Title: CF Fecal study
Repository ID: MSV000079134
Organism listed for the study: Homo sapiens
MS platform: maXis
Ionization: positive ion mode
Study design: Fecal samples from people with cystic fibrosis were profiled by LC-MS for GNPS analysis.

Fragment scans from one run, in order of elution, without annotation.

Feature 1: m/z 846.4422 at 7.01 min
415.2119 | 100
437.1928 | 90
432.2358 | 34
119.0855 | 31
135.0795 | 22
416.2123 | 19
433.2430 | 17
417.2193 | 12
147.0650 | 8
281.1393 | 7
438.2003 | 7
136.0846 | 5
129.0543 | 4
397.1952 | 4
295.1183 | 3
120.0890 | 3
595.1447 | 3
107.0872 | 3
434.2439 | 2

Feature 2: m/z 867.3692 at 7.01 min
453.1678 | 100
454.1686 | 28
455.1657 | 17
437.1977 | 5

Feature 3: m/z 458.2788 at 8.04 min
458.2811 | 100
313.1673 | 10

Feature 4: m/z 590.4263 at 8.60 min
590.4276 | 100
573.4025 | 64
247.2044 | 23
447.2541 | 17
574.4052 | 14
147.0784 | 12
291.2304 | 11
177.1133 | 11
121.0647 | 10
165.0880 | 9
248.2091 | 9
133.0849 | 9
575.4086 | 8
292.2354 | 7
221.1399 | 7
163.1091 | 6
149.1001 | 6
236.9302 | 6
388.8747 | 5

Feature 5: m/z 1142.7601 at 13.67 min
226.9515 | 100
158.9637 | 22
200.9539 | 22
362.9301 | 16
430.9126 | 16
498.9046 | 13
294.9414 | 11
598.8575 | 9
514.9062 | 9
463.9067 | 7
566.8817 | 7
666.8567 | 6
378.9158 | 6
854.8237 | 6
582.8834 | 6
540.8909 | 5
734.8364 | 5
462.8704 | 5
530.8780 | 5
336.9270 | 5
634.8925 | 4
472.8962 | 4

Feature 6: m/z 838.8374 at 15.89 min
226.9532 | 100
158.9638 | 36
294.9418 | 15
216.9413 | 10
572.8780 | 7
362.9225 | 7
698.8237 | 6
174.9513 | 6
494.8781 | 6
630.8363 | 6
462.8820 | 6
436.8993 | 6
368.9052 | 5
504.8846 | 5
200.9539 | 5
500.8672 | 5
227.9514 | 4
384.8886 | 4
452.8833 | 4
294.8662 | 4
566.8772 | 4
588.8342 | 4
426.8749 | 4
295.8666 | 4
362.8475 | 4
259.9258 | 4
148.9550 | 4
430.8448 | 4
